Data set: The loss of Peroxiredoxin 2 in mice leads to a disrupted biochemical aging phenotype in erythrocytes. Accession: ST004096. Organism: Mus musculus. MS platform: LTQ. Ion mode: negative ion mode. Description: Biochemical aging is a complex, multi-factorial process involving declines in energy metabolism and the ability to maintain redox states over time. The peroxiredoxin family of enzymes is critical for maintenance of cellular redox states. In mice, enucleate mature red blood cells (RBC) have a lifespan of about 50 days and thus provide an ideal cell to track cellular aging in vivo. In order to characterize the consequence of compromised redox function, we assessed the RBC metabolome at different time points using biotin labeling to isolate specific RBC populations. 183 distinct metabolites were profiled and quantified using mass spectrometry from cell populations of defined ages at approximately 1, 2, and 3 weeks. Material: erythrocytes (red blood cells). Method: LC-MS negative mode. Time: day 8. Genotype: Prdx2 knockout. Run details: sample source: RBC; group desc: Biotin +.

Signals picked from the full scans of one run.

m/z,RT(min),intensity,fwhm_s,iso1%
110.3,5.96,3.6e3,8,-
549.7,5.96,3.3e3,3,-
801.6,5.96,2.6e3,4,-
328.4,5.96,1.0e4,4,-
803.1,5.96,8.2e3,3,-
864.4,5.96,8.0e3,6,-
693.7,5.96,6.4e3,6,-
408.4,5.96,5.0e3,5,-
324.3,5.96,5.0e3,4,-
891.5,5.96,4.4e3,4,-
204.2,5.96,3.9e3,13,-
669.5,5.96,3.5e3,5,-
737.5,5.96,3.3e3,5,-
436.4,5.96,3.1e3,2,-
912.0,5.96,2.6e3,3,-
368.4,5.97,1.1e4,4,-
796.5,5.97,7.4e3,6,-
370.5,5.97,6.3e3,1,-
263.2,5.97,5.0e3,8,-
949.7,5.97,3.8e3,6,-
308.4,5.97,3.2e3,7,-
821.2,5.98,1.5e4,5,-
373.3,5.98,1.5e4,2,-
395.5,5.98,1.3e4,4,-
721.6,5.98,8.8e3,7,-
680.9,5.98,8.6e3,5,-
597.6,5.98,6.5e3,6,-
767.4,5.98,4.9e3,5,-
358.3,5.98,4.3e3,2,-
401.4,5.98,4.2e3,3,-
655.7,5.98,4.2e3,2,-
429.1,5.98,4.2e3,3,-
641.8,5.98,2.7e3,3,-
804.3,5.98,1.1e4,7,-
596.2,5.98,8.9e3,2,-
709.0,5.98,8.9e3,9,58
678.8,5.98,8.6e3,3,-
305.3,5.98,6.4e3,15,-
692.4,5.98,6.3e3,2,-
902.7,5.98,5.6e3,5,-
247.2,5.98,4.5e3,13,-
897.4,5.98,3.5e3,4,-
372.7,5.99,1.5e4,22,-
399.2,5.99,1.2e4,2,-
117.2,5.99,1.2e4,27,-
392.5,5.99,1.1e4,4,-
356.9,5.99,7.9e3,4,-
778.3,5.99,7.7e3,8,-
338.5,5.99,5.8e3,4,-
382.4,5.99,5.7e3,2,-
622.8,5.99,5.1e3,11,-
733.7,5.99,4.8e3,8,-
674.8,5.99,4.2e3,9,-
384.7,5.99,4.2e3,3,-
630.8,5.99,4.0e3,2,-
575.7,5.99,4.0e3,3,-
455.5,5.99,3.3e3,4,-
567.6,5.99,3.0e3,6,-
867.3,6.00,1.1e4,9,-
456.5,6.00,4.9e3,7,-
676.8,6.00,4.8e3,5,-
376.3,6.00,4.2e3,3,-
398.7,6.00,1.4e4,5,-
500.0,6.00,1.3e4,2,-
300.3,6.00,1.2e4,6,-
329.6,6.00,9.6e3,4,-
401.1,6.00,8.7e3,5,-
807.7,6.00,8.3e3,9,-
507.9,6.00,7.9e3,3,-
439.4,6.00,7.6e3,5,-
412.8,6.00,7.5e3,10,-
463.5,6.00,6.7e3,12,-
314.3,6.00,6.4e3,5,-
116.2,6.00,5.9e3,6,-
362.5,6.00,5.7e3,4,-
360.3,6.00,4.7e3,3,-
563.6,6.00,3.7e3,8,-
555.0,6.01,1.3e4,2,-
400.6,6.01,1.2e4,4,-
639.5,6.01,8.2e3,9,-
474.6,6.01,6.7e3,14,-
486.1,6.01,6.4e3,4,-
566.6,6.01,5.7e3,10,-
706.0,6.01,5.7e3,4,-
540.4,6.01,5.1e3,8,-
238.3,6.01,4.3e3,26,-
812.5,6.01,3.8e3,8,-
904.4,6.01,3.8e3,3,-
633.4,6.02,1.0e4,2,-
692.9,6.02,7.8e3,6,-
805.4,6.02,7.8e3,9,-
273.2,6.02,6.0e3,8,-
224.1,6.02,5.1e3,4,-
918.9,6.02,4.7e3,10,-
665.4,6.02,4.2e3,3,-
454.6,6.02,3.3e3,3,-
335.2,6.02,2.4e3,2,-
556.1,6.02,1.6e4,2,-
872.6,6.02,1.2e4,7,-
866.9,6.02,1.2e4,3,-
